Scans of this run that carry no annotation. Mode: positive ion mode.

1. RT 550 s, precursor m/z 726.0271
724.4742 (100), 724.4189 (12), 723.4011 (25), 680.4714 (6), 679.4703 (12), 621.4254 (17), 564.3868 (10), 563.3850 (14), 506.3467 (7), 505.3438 (18), 447.2968 (24), 445.2887 (5), 389.2575 (20), 331.2125 (10), 313.1991 (6), 233.1777 (13), 215.1450 (6), 186.1261 (12), 175.1343 (14), 157.1048 (14), 117.0923 (27), 115.0774 (7)

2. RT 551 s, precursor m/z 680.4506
680.4457 (100), 678.4756 (5), 677.9662 (2), 677.4588 (2), 676.9517 (2), 661.9620 (2), 661.4525 (3), 367.1456 (1), 366.1436 (16), 365.1395 (66), 338.1133 (6), 337.1083 (38), 271.1527 (1), 133.0877 (3), 101.0609 (5)

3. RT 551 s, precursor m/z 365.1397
365.1407 (100), 243.1047 (13), 184.8910 (9), 105.0329 (6), 80.9477 (5)

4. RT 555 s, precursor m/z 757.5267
757.5272 (100), 755.5200 (1), 754.5089 (2), 753.9984 (1), 737.5084 (1), 728.5050 (1), 621.4231 (1), 563.3787 (1), 505.3392 (1), 447.3006 (1), 389.2525 (1), 175.1365 (1), 117.0937 (1)

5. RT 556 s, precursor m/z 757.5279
757.5278 (100), 755.5158 (1), 754.5099 (1), 753.9972 (1), 621.4221 (1), 447.2973 (1), 117.0929 (1)

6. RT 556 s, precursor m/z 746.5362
738.5167 (20), 737.5108 (32), 679.4662 (60), 621.4267 (63), 564.3876 (27), 563.3835 (66), 505.3410 (79), 503.3249 (24), 448.3032 (20), 447.2964 (100), 389.2552 (93), 371.2421 (20), 331.2133 (29), 313.2014 (26), 233.1762 (54), 186.1245 (32), 175.1347 (91), 157.1230 (29), 157.1031 (29), 117.0920 (88), 115.0767 (25), 99.0824 (23)

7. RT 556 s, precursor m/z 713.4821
713.4824 (100), 711.4230 (1), 710.4240 (4), 709.9701 (2), 691.4857 (1), 690.9801 (4), 690.4803 (5), 679.4741 (1), 661.4692 (1), 621.4259 (1), 563.3781 (1), 561.3704 (1), 505.3366 (1), 503.3269 (1), 447.2970 (2), 445.2809 (1), 389.2534 (1), 387.2417 (1), 369.2278 (1), 311.1873 (1), 117.0921 (2), 115.0765 (2)

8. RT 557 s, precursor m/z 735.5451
733.5479 (13), 733.4995 (8), 732.4818 (23), 731.9813 (14), 690.4841 (11), 571.4835 (8), 570.4811 (11), 425.3140 (10), 367.2743 (14), 309.2326 (9), 291.2207 (10), 233.1757 (32), 175.1344 (97), 166.1309 (14), 157.1237 (54), 137.1084 (12), 117.0925 (100), 115.0763 (32), 108.0871 (68), 99.0820 (33), 87.0462 (55), 79.0669 (15)

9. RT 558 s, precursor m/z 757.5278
757.5276 (100), 563.3855 (1), 505.3401 (1), 447.2966 (1), 389.2557 (1), 175.1351 (1), 117.0924 (1)

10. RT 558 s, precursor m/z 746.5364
738.5153 (19), 737.5082 (45), 680.4693 (24), 679.4684 (56), 621.4244 (63), 564.3845 (19), 563.3834 (65), 506.3437 (23), 505.3391 (86), 447.2980 (100), 389.2559 (97), 331.2119 (35), 313.2024 (38), 233.1772 (45), 186.1258 (30), 175.1344 (85), 157.1239 (26), 157.1044 (31), 117.0922 (91), 115.0773 (23), 99.0823 (23), 81.0323 (20)

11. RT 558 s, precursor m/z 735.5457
733.4889 (10), 732.4897 (14), 731.9749 (11), 425.3151 (11), 367.2743 (13), 309.2297 (11), 291.2191 (9), 233.1764 (52), 195.1519 (8), 176.1393 (13), 175.1349 (84), 166.1289 (16), 159.1389 (10), 158.1254 (10), 157.1239 (50), 137.1075 (29), 117.0930 (100), 115.0766 (50), 108.0871 (77), 101.0958 (15), 99.0819 (39), 87.0460 (37)

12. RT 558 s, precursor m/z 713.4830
713.4819 (100), 711.4678 (1), 710.4770 (1), 710.4202 (1), 709.9676 (1), 691.4794 (2), 690.9763 (4), 690.4789 (5), 679.4660 (1), 661.9617 (1), 623.4579 (1), 621.4266 (1), 563.3799 (1), 505.3420 (1), 445.2824 (1), 389.2586 (1), 337.1084 (1), 313.1972 (1), 200.1252 (1), 117.0915 (1), 115.0768 (1), 97.0674 (1)

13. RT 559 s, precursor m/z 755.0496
753.4919 (39), 737.5095 (53), 680.4722 (38), 679.4695 (36), 621.4221 (73), 564.3951 (26), 563.3809 (69), 506.3456 (23), 505.3412 (97), 448.3038 (24), 447.2980 (94), 390.2629 (29), 389.2542 (100), 331.2130 (37), 313.2025 (41), 233.1771 (46), 215.1453 (27), 186.1255 (65), 175.1360 (58), 157.1212 (32), 157.1051 (44), 117.0929 (94)

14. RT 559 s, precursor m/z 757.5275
757.5274 (100), 679.4695 (1), 563.3800 (1), 505.3419 (1), 447.2978 (1), 389.2560 (1), 175.1346 (1), 117.0919 (1)

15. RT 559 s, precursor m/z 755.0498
753.4995 (42), 737.5087 (46), 680.4717 (24), 679.4679 (64), 622.4276 (29), 621.4254 (70), 563.3848 (80), 505.3398 (82), 448.3006 (24), 447.2985 (91), 390.2590 (24), 389.2547 (100), 331.2109 (36), 291.2207 (29), 233.1758 (50), 186.1263 (34), 175.1344 (78), 157.1245 (41), 157.1043 (48), 117.0922 (100), 115.0754 (31), 99.0819 (27)

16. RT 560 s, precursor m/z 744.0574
738.5141 (18), 737.5111 (46), 679.4681 (56), 622.4308 (18), 621.4257 (64), 563.3831 (69), 506.3443 (19), 505.3401 (80), 448.3020 (27), 447.2980 (100), 389.2558 (84), 371.2440 (20), 331.2133 (35), 313.2017 (32), 233.1777 (42), 186.1260 (23), 175.1345 (63), 157.1232 (31), 157.1047 (32), 117.0920 (88), 115.0766 (40), 99.0819 (21)

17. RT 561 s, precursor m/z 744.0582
737.5106 (40), 679.4686 (46), 621.4269 (63), 563.3823 (69), 561.3660 (18), 505.3406 (81), 448.3008 (21), 447.2973 (89), 445.2844 (19), 389.2553 (87), 387.2400 (19), 371.2442 (21), 331.2125 (36), 313.2028 (25), 255.1588 (17), 233.1766 (33), 175.1347 (62), 157.1235 (25), 157.1048 (22), 117.0923 (100), 115.0764 (35), 99.0816 (20)

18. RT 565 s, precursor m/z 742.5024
742.5037 (100), 737.5100 (5), 720.0018 (3), 719.4999 (6), 679.4688 (6), 621.4258 (6), 563.3828 (6), 561.3646 (3), 505.3391 (6), 503.3262 (3), 447.2996 (8), 445.2804 (7), 389.2555 (9), 387.2393 (6), 331.2133 (3), 313.2015 (3), 233.1800 (3), 175.1357 (5), 157.1224 (4), 117.0922 (9), 115.0764 (10), 87.0469 (3)

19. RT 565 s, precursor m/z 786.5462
786.5478 (100), 784.6049 (1), 759.0355 (1), 758.5288 (1), 758.0275 (3), 757.5290 (3), 756.5177 (1), 737.5107 (1), 621.4235 (1), 589.5441 (1), 588.5490 (1), 563.3809 (1), 505.3424 (1), 447.2931 (1), 260.2396 (2), 243.2155 (1), 186.1249 (1), 175.1352 (2), 117.0914 (1), 115.0775 (1)

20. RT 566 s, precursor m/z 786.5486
786.5485 (100), 758.5297 (1), 758.0333 (1), 757.5268 (2), 737.5148 (1), 679.4702 (1), 621.4297 (1), 588.5424 (1), 563.3809 (1), 505.3420 (1), 447.2938 (1), 389.2514 (1), 337.1070 (1), 260.2403 (1), 233.1767 (1), 186.1264 (1), 175.1342 (1), 157.1236 (1), 157.1050 (1), 117.0928 (1)

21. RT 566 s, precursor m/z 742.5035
742.5046 (100), 737.5095 (2), 735.4997 (1), 720.5108 (2), 719.9954 (3), 719.5033 (4), 679.4741 (2), 621.4250 (2), 619.4074 (2), 563.3817 (3), 561.3671 (1), 505.3380 (3), 503.3283 (1), 447.3004 (2), 445.2813 (1), 389.2545 (3), 387.2392 (2), 331.2098 (1), 313.2009 (1), 175.1350 (2), 117.0922 (3), 115.0770 (2)

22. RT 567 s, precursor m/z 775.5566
737.5109 (48), 680.4742 (24), 679.4680 (50), 621.4271 (55), 564.3828 (28), 563.3868 (53), 506.3430 (29), 505.3412 (74), 448.2996 (24), 447.2977 (100), 445.2842 (19), 389.2557 (74), 371.2446 (21), 331.2119 (41), 313.2012 (22), 233.1770 (49), 186.1256 (29), 175.1347 (74), 157.1241 (35), 117.0926 (90), 115.0767 (26), 81.0327 (19)

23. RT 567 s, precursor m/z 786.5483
786.5482 (100), 757.5255 (1), 563.3817 (1), 505.3404 (1), 447.2971 (1), 389.2522 (1), 233.1782 (1), 175.1346 (1), 117.0939 (1)

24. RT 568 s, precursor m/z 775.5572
737.5104 (47), 679.4675 (45), 622.4294 (20), 621.4246 (62), 563.3838 (63), 506.3425 (20), 505.3407 (73), 503.3289 (19), 448.3015 (20), 447.2971 (90), 389.2553 (100), 371.2466 (20), 331.2120 (28), 313.2017 (35), 233.1776 (54), 186.1251 (33), 175.1344 (83), 157.1232 (41), 157.1060 (30), 117.0924 (88), 115.0764 (31), 99.0819 (27)

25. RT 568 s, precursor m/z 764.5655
762.5087 (6), 425.3148 (16), 367.2727 (12), 337.1084 (11), 309.2283 (10), 291.2166 (8), 234.1798 (7), 233.1767 (34), 195.1504 (9), 176.1370 (9), 175.1338 (94), 166.1293 (11), 159.1396 (7), 157.1241 (43), 137.1077 (37), 117.0922 (100), 115.0771 (43), 108.0871 (72), 101.0975 (6), 99.0815 (30), 87.0458 (46), 79.0664 (6)

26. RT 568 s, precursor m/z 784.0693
737.5159 (65), 680.4711 (19), 679.4697 (50), 622.4265 (25), 621.4230 (55), 564.3830 (23), 563.3848 (81), 506.3442 (19), 505.3400 (72), 503.3219 (23), 447.2971 (75), 445.2847 (24), 389.2539 (89), 331.2133 (42), 313.2003 (41), 233.1746 (30), 215.1445 (26), 186.1256 (45), 175.1346 (100), 157.1214 (19), 157.1051 (29), 117.0923 (88)

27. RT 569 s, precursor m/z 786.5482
786.5477 (100), 679.4720 (1), 621.4246 (1), 563.3826 (1), 505.3383 (1), 447.2972 (1), 389.2541 (1), 117.0923 (1)

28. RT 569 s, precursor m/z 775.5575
738.5159 (23), 737.5110 (54), 680.4706 (25), 679.4670 (62), 622.4280 (25), 621.4241 (67), 564.3859 (29), 563.3828 (70), 506.3423 (25), 505.3410 (78), 503.3253 (22), 447.2977 (92), 389.2554 (100), 331.2115 (37), 313.2014 (33), 233.1762 (41), 186.1258 (33), 175.1341 (76), 157.1227 (32), 157.1048 (31), 117.0922 (86), 115.0765 (28)

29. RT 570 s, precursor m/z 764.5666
425.3179 (8), 367.2743 (11), 309.2302 (13), 291.2179 (11), 251.1876 (8), 234.1797 (5), 233.1772 (43), 176.1392 (11), 175.1341 (94), 173.1163 (7), 166.1279 (16), 159.1400 (9), 157.1242 (37), 137.1082 (44), 118.0960 (8), 117.0926 (100), 115.0765 (32), 108.0870 (77), 101.0978 (6), 99.0822 (24), 97.0655 (5), 87.0454 (42)

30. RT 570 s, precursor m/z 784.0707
737.5107 (45), 679.4703 (56), 622.4301 (22), 621.4244 (71), 564.3812 (20), 563.3781 (90), 506.3428 (32), 505.3408 (77), 448.2997 (23), 447.2962 (100), 389.2529 (83), 331.2115 (23), 313.1994 (18), 233.1759 (40), 215.1457 (20), 186.1259 (41), 175.1351 (62), 157.1241 (21), 157.1044 (40), 117.0921 (63), 115.0760 (23), 99.0814 (19)

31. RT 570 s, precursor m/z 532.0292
532.0270 (100), 447.3004 (7), 337.1092 (8), 289.0944 (5), 184.8905 (5)

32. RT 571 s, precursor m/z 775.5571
738.5175 (22), 737.5105 (46), 680.4710 (27), 679.4660 (58), 621.4243 (67), 564.3866 (24), 563.3833 (71), 506.3434 (26), 505.3405 (83), 448.3014 (24), 447.2979 (100), 389.2546 (88), 331.2125 (38), 313.2016 (30), 233.1769 (43), 186.1253 (34), 175.1346 (69), 157.1228 (34), 157.1051 (38), 117.0921 (100), 115.0769 (32), 99.0816 (31)

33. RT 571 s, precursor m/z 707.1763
707.1761 (100), 705.4764 (4), 431.0886 (6), 373.1018 (5), 367.1414 (3), 366.1414 (8), 365.1392 (53), 361.0289 (8), 359.0700 (3), 359.0338 (5), 358.0717 (11), 357.0747 (14), 356.0720 (9), 355.0705 (10), 343.0207 (4), 301.0606 (5), 300.0603 (5), 299.0641 (8), 225.0599 (4), 223.0695 (4), 115.0765 (3), 91.0608 (3)

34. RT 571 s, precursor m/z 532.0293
532.0291 (100), 530.3976 (5), 481.2368 (6), 477.3517 (6), 389.2571 (6), 360.2160 (4), 337.1060 (7), 261.1103 (5), 249.0692 (7), 184.8902 (15), 175.0672 (5), 174.0724 (7), 137.0973 (4), 80.9495 (5)

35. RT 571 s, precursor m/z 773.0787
771.5230 (21), 737.5101 (47), 679.4670 (61), 621.4249 (73), 564.3845 (20), 563.3823 (78), 506.3423 (21), 505.3409 (83), 448.2991 (21), 447.2970 (100), 445.2814 (21), 389.2551 (94), 331.2130 (34), 313.2016 (28), 233.1770 (37), 186.1253 (30), 175.1344 (73), 157.1228 (35), 157.1048 (35), 117.0924 (89), 115.0767 (34), 99.0819 (21)

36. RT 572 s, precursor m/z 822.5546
822.5592 (100), 820.6310 (2), 819.6157 (4), 803.5059 (1), 802.5191 (1), 788.5637 (2), 788.0458 (1), 787.5549 (3), 787.0460 (5), 786.5524 (9), 778.0347 (2), 777.5447 (2), 742.9990 (2), 742.4969 (1), 477.3619 (1), 337.1076 (2), 284.8255 (1), 229.1053 (1), 190.9049 (2), 131.0726 (1), 117.0904 (2), 115.0754 (2)

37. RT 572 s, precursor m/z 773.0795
771.5258 (39), 737.5103 (48), 679.4695 (53), 621.4254 (65), 564.3856 (20), 563.3820 (72), 505.3401 (84), 503.3237 (20), 448.2998 (20), 447.2963 (100), 445.2824 (26), 389.2552 (87), 331.2121 (36), 313.2004 (30), 233.1770 (36), 186.1257 (27), 175.1346 (66), 157.1229 (23), 157.1047 (27), 117.0923 (96), 115.0769 (39), 99.0818 (22)

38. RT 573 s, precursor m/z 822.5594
822.5580 (100), 820.6263 (2), 820.5626 (2), 819.6443 (3), 819.6080 (2), 788.0434 (2), 787.5515 (2), 787.0455 (8), 786.5509 (9), 778.0423 (2), 777.5565 (1), 749.0142 (2), 737.5045 (1), 621.4244 (1), 477.3699 (1), 447.2894 (1), 445.2900 (1), 403.2424 (1), 337.1109 (1), 229.1068 (1), 175.1321 (2), 117.0915 (2)

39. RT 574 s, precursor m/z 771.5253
771.5231 (100), 737.5118 (19), 679.4681 (22), 621.4276 (20), 563.3824 (28), 561.3667 (10), 505.3369 (33), 503.3238 (13), 447.2961 (41), 445.2838 (14), 389.2545 (33), 387.2375 (10), 371.2461 (9), 331.2114 (14), 313.2020 (14), 233.1768 (15), 186.1257 (9), 175.1339 (22), 157.1236 (15), 157.1038 (9), 117.0925 (34), 115.0771 (25)

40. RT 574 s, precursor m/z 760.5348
758.5301 (29), 758.0305 (40), 757.5271 (46), 757.0229 (11), 533.3356 (10), 475.2884 (18), 425.3155 (11), 417.2452 (11), 359.2068 (14), 337.1071 (18), 309.2295 (14), 291.2185 (12), 233.1771 (41), 175.1341 (96), 157.1235 (49), 137.1077 (21), 117.0930 (100), 115.0768 (64), 108.0877 (49), 101.0960 (16), 99.0815 (31), 87.0458 (33)

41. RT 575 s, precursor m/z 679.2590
677.4998 (24), 676.5002 (3), 676.4495 (2), 367.1399 (2), 366.1436 (24), 365.1388 (100), 339.1145 (3), 338.1088 (9), 337.1068 (44), 117.0930 (2), 95.0875 (2)

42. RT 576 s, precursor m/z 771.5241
771.5243 (100), 749.0189 (3), 748.5161 (4), 737.5049 (5), 680.4734 (3), 679.4694 (6), 621.4261 (7), 563.3828 (8), 561.3639 (3), 505.3400 (8), 503.3241 (5), 447.2992 (10), 445.2809 (3), 389.2551 (11), 387.2384 (4), 313.2004 (4), 233.1779 (3), 175.1341 (6), 157.1032 (3), 117.0925 (9), 115.0772 (7), 99.0819 (3)

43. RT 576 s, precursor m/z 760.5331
758.5230 (25), 758.0287 (42), 757.5317 (39), 737.5101 (24), 649.4182 (20), 533.3358 (31), 505.3420 (20), 475.2916 (38), 417.2499 (55), 359.2086 (28), 291.2209 (19), 233.1776 (71), 203.1300 (36), 200.1226 (27), 175.1346 (88), 157.1232 (49), 117.0924 (100), 115.0776 (65), 108.0871 (56), 99.0815 (33), 87.0450 (79), 81.0311 (19)

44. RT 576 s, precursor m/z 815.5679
815.5689 (100), 814.0560 (1), 813.5620 (1), 788.0587 (1), 787.5490 (3), 787.0505 (5), 786.5490 (6), 785.5426 (1), 738.5187 (1), 737.5164 (1), 679.4722 (1), 621.4304 (1), 563.3823 (2), 505.3452 (1), 447.2964 (1), 389.2534 (1), 215.1521 (1), 186.1240 (1), 175.1346 (1), 157.1249 (1), 117.0904 (1)

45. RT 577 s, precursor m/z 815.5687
815.5688 (100), 787.5548 (1), 787.0510 (2), 786.5475 (2), 679.4598 (1), 621.4229 (1), 563.3808 (1), 505.3404 (1), 447.2976 (1), 389.2520 (1), 175.1342 (1), 117.0919 (1)

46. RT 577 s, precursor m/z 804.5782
796.5522 (21), 795.5538 (33), 737.5103 (43), 680.4702 (21), 679.4640 (52), 622.4257 (31), 621.4250 (60), 563.3796 (56), 506.3464 (23), 505.3394 (100), 448.2970 (22), 447.2977 (94), 389.2522 (56), 331.2121 (24), 313.2027 (22), 233.1771 (41), 175.1344 (62), 157.1239 (35), 157.1046 (27), 117.0923 (77), 115.0763 (29), 99.0812 (21)

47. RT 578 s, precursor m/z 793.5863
791.5329 (18), 425.3146 (17), 367.2770 (16), 349.2661 (9), 291.2166 (20), 251.1879 (11), 234.1763 (11), 233.1772 (47), 215.1673 (14), 176.1379 (16), 175.1348 (99), 173.1208 (12), 166.1272 (18), 159.1392 (10), 157.1241 (30), 137.1083 (32), 118.0972 (11), 117.0920 (100), 115.0771 (48), 108.0869 (69), 99.0822 (25), 87.0454 (34)

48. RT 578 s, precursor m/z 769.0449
767.5396 (18), 767.4971 (16), 766.5187 (19), 766.0269 (27), 765.5337 (24), 749.5186 (17), 749.0180 (57), 748.5213 (100), 713.4900 (13), 621.4215 (13), 533.3369 (19), 505.3342 (16), 447.2946 (14), 445.2919 (14), 337.1083 (39), 175.1340 (21), 157.1232 (26), 137.1063 (23), 117.0933 (24), 115.0757 (42), 108.0871 (26), 87.0441 (17)

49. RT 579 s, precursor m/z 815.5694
815.5692 (100), 737.5123 (1), 679.4649 (1), 621.4296 (1), 563.3857 (1), 505.3433 (1), 447.2964 (1), 389.2539 (1), 186.1249 (1), 175.1346 (1), 117.0936 (1)

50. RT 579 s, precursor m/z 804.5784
795.5518 (37), 737.5088 (48), 680.4697 (26), 679.4695 (52), 621.4245 (73), 563.3831 (73), 506.3441 (21), 505.3394 (75), 448.3012 (22), 447.2978 (95), 390.2576 (20), 389.2545 (81), 331.2115 (35), 313.2018 (26), 233.1770 (49), 186.1255 (49), 175.1341 (68), 157.1206 (27), 157.1060 (32), 117.0921 (100), 115.0768 (28), 99.0815 (23)

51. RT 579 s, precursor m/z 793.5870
749.0181 (5), 425.3149 (8), 367.2728 (16), 309.2286 (10), 291.2153 (6), 234.1788 (5), 233.1766 (39), 215.1662 (5), 204.1564 (6), 176.1391 (7), 175.1349 (97), 173.1191 (5), 166.1286 (21), 159.1376 (6), 157.1232 (44), 137.1077 (30), 117.0920 (100), 115.0764 (41), 108.0876 (45), 101.0969 (12), 99.0809 (27), 87.0456 (25)

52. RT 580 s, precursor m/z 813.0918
795.5519 (53), 738.5181 (29), 737.5101 (85), 680.4724 (27), 679.4681 (71), 634.5858 (35), 622.4277 (25), 621.4227 (88), 564.3828 (26), 563.3876 (96), 506.3412 (24), 505.3393 (95), 448.2997 (25), 447.2977 (100), 389.2560 (74), 233.1773 (51), 215.1458 (32), 186.1252 (65), 175.1343 (77), 157.1229 (25), 157.1052 (31), 117.0924 (68)

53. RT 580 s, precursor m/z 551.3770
551.3750 (100), 549.4178 (3), 548.4014 (5), 548.3503 (2), 447.2944 (3), 389.2599 (3), 337.1114 (2), 298.3521 (3), 156.1053 (6), 138.0915 (4)

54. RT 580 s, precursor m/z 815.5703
815.5703 (100), 679.4714 (1), 621.4261 (1), 563.3854 (1), 505.3412 (1), 447.2970 (1), 389.2539 (1), 117.0925 (1)

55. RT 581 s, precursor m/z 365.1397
365.1396 (100), 305.1785 (5), 285.2954 (5), 284.2980 (24), 263.1689 (4), 243.0977 (8)

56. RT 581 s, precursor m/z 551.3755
551.3749 (100), 549.4454 (1), 549.4106 (1), 548.4046 (2), 536.4731 (1), 505.3457 (2), 447.2877 (2), 337.1047 (2), 333.1199 (1), 293.1361 (1), 247.0519 (2), 213.1102 (1), 204.0925 (1), 175.1348 (1), 174.1218 (1), 157.1242 (1), 138.0932 (1), 87.0456 (1), 80.9491 (1)

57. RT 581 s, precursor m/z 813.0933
795.5505 (53), 738.5146 (26), 737.5142 (59), 680.4750 (29), 679.4655 (68), 622.4243 (28), 621.4247 (83), 563.3835 (90), 506.3466 (35), 505.3401 (97), 448.3017 (25), 447.2979 (100), 389.2553 (84), 331.2128 (33), 313.2004 (31), 233.1758 (43), 186.1250 (53), 175.1346 (59), 157.1225 (37), 157.1050 (38), 117.0925 (85), 115.0755 (27)

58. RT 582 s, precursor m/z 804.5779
795.5547 (43), 737.5114 (49), 679.4662 (62), 622.4276 (21), 621.4248 (63), 563.3824 (69), 506.3432 (25), 505.3405 (90), 448.2998 (25), 447.2974 (100), 390.2579 (19), 389.2550 (86), 331.2125 (32), 313.2011 (32), 233.1770 (38), 186.1252 (38), 175.1340 (73), 157.1228 (29), 157.1049 (32), 117.0926 (83), 115.0765 (29), 99.0818 (21)

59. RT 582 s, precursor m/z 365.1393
365.1397 (100), 307.1590 (5), 285.3026 (10), 284.2990 (27), 243.1021 (12), 235.0953 (5), 80.9489 (5)

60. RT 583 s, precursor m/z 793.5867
425.3158 (11), 367.2721 (14), 309.2287 (7), 291.2200 (18), 251.1874 (6), 234.1819 (6), 233.1763 (48), 176.1385 (7), 175.1339 (87), 173.1184 (5), 166.1283 (18), 159.1389 (9), 158.1273 (5), 157.1236 (39), 137.1079 (36), 118.0956 (8), 117.0923 (100), 115.0769 (55), 108.0870 (73), 101.0969 (12), 99.0823 (31), 87.0457 (29)

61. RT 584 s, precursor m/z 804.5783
801.5492 (27), 801.0462 (36), 795.5527 (33), 737.5087 (51), 680.4705 (26), 679.4666 (59), 621.4252 (66), 563.3829 (67), 505.3407 (83), 448.3011 (22), 447.2970 (100), 389.2551 (90), 331.2130 (28), 313.2014 (28), 233.1765 (34), 186.1255 (31), 175.1343 (75), 157.1227 (33), 157.1051 (36), 117.0920 (85), 115.0766 (37), 99.0818 (27)

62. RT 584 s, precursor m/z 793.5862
483.3502 (6), 425.3140 (9), 367.2732 (11), 309.2295 (11), 291.2182 (14), 251.1863 (6), 234.1819 (7), 233.1758 (37), 176.1395 (6), 175.1345 (82), 173.1193 (7), 166.1288 (13), 158.1281 (6), 157.1236 (44), 137.1080 (35), 118.0955 (7), 117.0921 (100), 115.0769 (51), 108.0873 (72), 101.0962 (9), 99.0816 (24), 87.0454 (28)

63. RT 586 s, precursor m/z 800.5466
800.5464 (100), 795.5549 (7), 737.5112 (11), 679.4709 (14), 621.4257 (16), 563.3836 (14), 561.3672 (6), 505.3415 (17), 447.2972 (19), 445.2816 (6), 389.2558 (15), 387.2393 (5), 331.2147 (6), 313.2012 (6), 233.1766 (7), 186.1260 (6), 175.1346 (14), 157.1226 (8), 157.1040 (6), 117.0921 (17), 115.0763 (11), 99.0816 (6)

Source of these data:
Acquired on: maXis
Study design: Test of swab sampling for the International Space Station project. Swabs were loaded at different dose levels and compared with transfer controls, plate blanks and pooled QC samples.
Sample: material: swab; dose: low
Dataset: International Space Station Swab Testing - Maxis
